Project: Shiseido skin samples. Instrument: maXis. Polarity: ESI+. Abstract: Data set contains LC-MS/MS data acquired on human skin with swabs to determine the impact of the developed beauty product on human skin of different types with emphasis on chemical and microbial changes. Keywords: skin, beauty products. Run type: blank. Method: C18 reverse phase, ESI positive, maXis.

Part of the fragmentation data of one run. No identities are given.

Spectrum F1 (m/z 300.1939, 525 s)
283.1751 100
252.8764 44
189.0997 31
238.8908 29
298.1780 28
163.1064 25
162.9084 22
261.8933 20
107.9727 19
256.0881 19
298.2397 15
158.9591 11
90.9816 11

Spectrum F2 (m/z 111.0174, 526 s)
109.0166 100
98.9584 32
100.0105 23

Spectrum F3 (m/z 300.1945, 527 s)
283.1707 100
298.3164 27
177.0939 19
284.1818 19
133.0863 17
125.1342 15
178.1106 15
214.1312 14
184.8892 13

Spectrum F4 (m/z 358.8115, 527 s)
190.8990 100
184.8898 30
357.2772 18
188.9136 14
151.0948 13
304.0781 13
191.1888 10

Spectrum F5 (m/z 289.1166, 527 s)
162.0145 100
239.8867 100
272.2553 60

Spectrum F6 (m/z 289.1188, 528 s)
274.0367 100
257.9553 66

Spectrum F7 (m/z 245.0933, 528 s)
162.0195 100
124.0847 89
158.9623 79
173.0863 65

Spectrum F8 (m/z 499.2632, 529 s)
284.8199 100
365.7672 60
230.8671 51
158.9610 49
235.1337 44
301.1321 35
480.8487 35
302.8216 34
422.2373 34
308.8379 33
433.2390 14

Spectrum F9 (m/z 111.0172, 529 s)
109.0195 100

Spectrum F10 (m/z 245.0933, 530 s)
228.2014 100

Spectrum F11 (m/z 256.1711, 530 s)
239.1480 100
179.1597 42
133.0851 42
122.0600 40
216.1168 30
216.8785 29
234.8896 29
177.1131 22
240.1442 22
186.8923 18

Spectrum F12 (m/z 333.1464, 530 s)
163.9084 100
270.1788 79
331.1982 72
331.1668 61

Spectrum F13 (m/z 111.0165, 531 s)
100.0118 100
85.0370 39

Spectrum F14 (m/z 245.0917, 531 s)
245.0953 100
124.0842 49
229.1200 21
221.0116 16
162.0851 15
200.9783 15
188.0912 8
204.2557 4

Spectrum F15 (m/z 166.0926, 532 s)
166.0946 100
85.0755 20
124.0846 17
143.1635 4

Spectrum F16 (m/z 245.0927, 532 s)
124.0868 100
203.1152 83

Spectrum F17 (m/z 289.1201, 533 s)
120.0577 100
287.1046 82
113.1008 70
287.1507 70

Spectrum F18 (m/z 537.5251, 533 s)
282.2780 100
281.2946 37
299.3046 21
283.2822 20

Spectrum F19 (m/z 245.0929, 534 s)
198.1005 100
124.0866 90
107.9675 61

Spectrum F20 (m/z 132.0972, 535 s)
87.0540 100
116.9691 96
112.0174 84
118.9657 67

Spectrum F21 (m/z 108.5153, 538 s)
93.0436 100

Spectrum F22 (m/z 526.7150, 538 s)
190.9009 100
191.9089 35
208.9133 21
284.8354 18
226.9221 14
251.9884 13
379.9595 13
469.1726 12
480.1395 12
490.6940 11
329.7626 10
422.1580 9
524.2739 9
486.0356 8
486.7142 7
158.9586 6
209.9126 6
192.0686 4

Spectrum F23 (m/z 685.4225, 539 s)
190.9039 100
472.7396 54
376.8235 43
664.4541 40
328.0782 37
100.1149 36
245.8920 36
344.7625 33
291.8309 31
308.9037 31
520.1596 31
322.2456 30
300.7930 30
358.8176 29
665.4474 27
559.5055 26
468.8919 26
348.7859 24

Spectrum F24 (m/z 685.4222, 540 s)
190.9015 100
209.9156 86
311.3072 76
484.7430 76
190.9945 70
665.4516 68
385.7618 67
609.3921 64
358.8011 61
265.1277 60
460.7314 60
664.7441 59
479.8240 55
640.8641 54
432.8090 53
458.7250 53
356.8292 53
192.9135 52

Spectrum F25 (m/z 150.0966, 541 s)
150.0998 100
110.0635 38
109.0842 36
82.9460 22
133.9704 21
133.1525 8

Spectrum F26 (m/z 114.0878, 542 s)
114.0907 100

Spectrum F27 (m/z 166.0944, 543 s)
166.0953 100
125.0866 41
125.0665 33
126.1003 17
121.0761 16
122.0832 16
124.0849 15
147.0896 14
148.0815 12
123.1073 10
85.0674 4

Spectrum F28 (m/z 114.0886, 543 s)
114.0890 100
113.0701 17

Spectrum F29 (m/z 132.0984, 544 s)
132.1017 100
100.0133 36
109.0167 27
120.0232 21
97.0281 20
117.9643 20
86.0958 19
112.0134 16
106.0007 9
90.9086 7

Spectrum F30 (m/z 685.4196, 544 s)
188.9065 100
190.8969 79
570.5213 62
358.8100 46
329.0728 45
307.2819 39
378.3353 37
383.1419 35
180.8712 34
490.0161 34
680.4812 34
316.8425 33
284.8107 30
599.2320 30
668.4804 29
401.9385 27
619.5787 27
408.7698 26

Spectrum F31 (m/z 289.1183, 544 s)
287.1556 100
129.0404 64
243.1133 51

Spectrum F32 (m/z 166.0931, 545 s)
125.0879 100
148.0831 93
124.0852 63
149.0882 61
107.9634 24

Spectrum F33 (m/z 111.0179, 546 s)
91.0002 100

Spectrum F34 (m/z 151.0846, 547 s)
151.0838 100
132.9864 23

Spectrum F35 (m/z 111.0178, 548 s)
106.0142 100

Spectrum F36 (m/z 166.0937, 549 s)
166.0966 100
125.1013 25
123.0687 24
124.0860 22
107.0946 21
151.0956 19
148.0938 18
84.0546 16
112.0390 13
116.0792 3
137.0833 3

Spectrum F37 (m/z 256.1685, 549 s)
239.1474 100
89.0572 31
254.2385 23
251.9081 21
209.8963 21
125.0927 19
177.1122 18
239.7806 9

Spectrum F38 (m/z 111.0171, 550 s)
91.0073 100
100.0149 97
85.0739 87
109.0176 27

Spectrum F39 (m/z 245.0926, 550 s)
207.1249 100
183.1735 53

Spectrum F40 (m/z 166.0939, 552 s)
124.0843 100
103.0507 64
151.0905 43
148.0842 41
80.9492 38

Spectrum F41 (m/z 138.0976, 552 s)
133.7904 100

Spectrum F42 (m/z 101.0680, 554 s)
101.0708 100
101.4651 2

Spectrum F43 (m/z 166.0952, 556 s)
166.0921 100
80.9466 27
148.0841 21
126.0637 20
124.0835 15

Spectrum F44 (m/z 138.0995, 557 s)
138.1022 100
80.9460 22

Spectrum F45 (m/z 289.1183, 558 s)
184.8900 100
242.8565 80
85.0375 79
273.2438 72
271.1135 62

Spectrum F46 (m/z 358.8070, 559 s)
190.9030 100
191.9040 28
208.9159 27
289.9694 27
248.8791 25
357.2269 25
291.1000 24
357.1796 24
135.9690 23
167.0401 22
273.0442 22
181.9799 19

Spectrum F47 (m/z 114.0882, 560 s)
97.1017 100

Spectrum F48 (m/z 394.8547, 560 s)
393.2123 100
226.9564 34
373.9544 22
190.9723 20
276.8816 20
189.0030 19
253.8997 16
176.9723 16
101.0616 14
260.1350 12
348.8090 10

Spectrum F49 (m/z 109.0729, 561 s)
109.0757 100
108.0954 10

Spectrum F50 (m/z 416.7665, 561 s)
267.0744 100
190.8995 43
133.0698 35
80.9466 30
311.2209 24
371.8038 23
415.2534 22
415.1653 19
208.9097 12

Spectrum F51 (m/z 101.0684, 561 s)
101.0703 100
101.2487 2

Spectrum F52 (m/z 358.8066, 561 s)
190.8988 100
357.2387 85
190.9410 43
208.9087 34
90.9752 32
244.8395 26

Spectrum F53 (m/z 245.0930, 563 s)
174.9924 100
226.1436 78
124.0891 76
189.1131 74
193.0739 61
90.9790 58
227.1645 56

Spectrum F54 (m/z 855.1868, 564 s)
357.0763 100
587.5457 85
393.7678 83
355.0711 82
554.3657 79
421.9647 64
180.9315 63
300.0687 63
270.9345 57
285.0003 57
852.6005 57
853.1228 55
138.9015 54
301.0574 53
649.9452 53
281.0529 52
311.2914 52
371.0907 51

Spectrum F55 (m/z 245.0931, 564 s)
245.0961 100
203.1288 19
185.1102 16
187.1235 15
107.9674 13
185.0648 12
176.0653 9

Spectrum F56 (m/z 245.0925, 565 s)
245.0937 100
117.9516 24
188.1150 19
184.8889 15
203.1004 12
163.1084 4

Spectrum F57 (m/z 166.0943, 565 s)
166.0967 100
122.0623 18
125.0832 15
124.0852 12

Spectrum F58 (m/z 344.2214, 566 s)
327.2039 100
80.9457 65
216.9209 41
158.9694 37
327.1685 31
194.9270 30
303.1384 30
344.2233 29
133.0791 26
342.2595 20
178.7852 11
121.9252 8
256.2247 4

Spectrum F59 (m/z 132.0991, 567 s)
132.1022 100
86.0958 83
111.0183 29
112.0176 23

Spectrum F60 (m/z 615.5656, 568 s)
218.9202 100
282.8788 72
373.0550 59
342.8760 49
559.5237 42
458.7128 39
284.8038 38
305.1558 38
174.9405 37
300.7805 36
330.8495 36
216.9202 35
570.7098 33
218.9698 31
613.4194 30
308.9552 30
553.4229 25
599.0109 22

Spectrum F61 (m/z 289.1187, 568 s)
282.8940 100
283.9116 52
287.1400 18

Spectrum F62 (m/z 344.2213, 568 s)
327.1988 100
89.0604 34
133.0817 21
304.9748 21
221.1353 21
208.8772 15
177.1098 13
105.0342 12
326.9876 12
204.0729 11
158.9612 10
328.2035 10
322.9088 5

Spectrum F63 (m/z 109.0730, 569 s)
109.0762 100
99.5145 22
101.2550 5

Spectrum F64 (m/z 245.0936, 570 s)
142.1530 100
206.0408 92
177.0112 55
205.0926 53
124.0831 45

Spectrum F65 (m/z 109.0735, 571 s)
109.0757 100

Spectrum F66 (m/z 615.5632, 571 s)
613.5491 100
262.0903 88
274.8780 88
190.9015 82
401.0017 80
432.9242 76
226.9516 69
244.9285 67
520.7458 67
294.9367 64
582.8877 60
208.9332 59
407.7178 59
528.8739 59
358.9651 58
578.0031 57
596.6664 54
470.3792 51

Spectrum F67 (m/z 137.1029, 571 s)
96.0563 100
119.0588 60
109.0741 38

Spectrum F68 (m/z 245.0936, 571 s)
245.0950 100
124.0869 22
205.0079 21
210.9999 19
243.1670 17
178.9059 15
226.1796 11

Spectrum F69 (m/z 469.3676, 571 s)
302.9802 100
287.1742 93
206.8997 91
226.9400 82
82.9439 81
165.9294 81
175.1390 72
400.9625 68
303.1147 66
288.1822 65
443.9613 65
467.3703 61
175.0466 57
448.1029 57
422.8315 41
284.9024 38
412.2126 37
266.9158 34

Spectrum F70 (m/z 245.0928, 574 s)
227.2236 100
189.0121 99
158.9597 80
161.0762 62
124.0881 44

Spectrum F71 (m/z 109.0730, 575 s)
109.0734 100
86.9402 20

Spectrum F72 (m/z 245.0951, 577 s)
107.9647 100
171.1400 81
203.0904 79
203.1151 72
180.9710 70
218.1519 62
226.9587 52
176.0879 23
204.1625 10

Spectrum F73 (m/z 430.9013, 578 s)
226.9529 100
311.2962 26
158.9638 25
183.9978 22
429.2493 19
429.3277 19
390.8214 18
250.0372 18
139.0617 17
265.9551 17
387.7603 17
415.0351 17
429.2024 17
294.9355 15
364.9495 13
416.6824 13
365.1995 11
294.9863 11

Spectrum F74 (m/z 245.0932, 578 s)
207.1419 100
107.9659 99
107.0584 96
226.1834 95
204.9852 65
150.9716 18
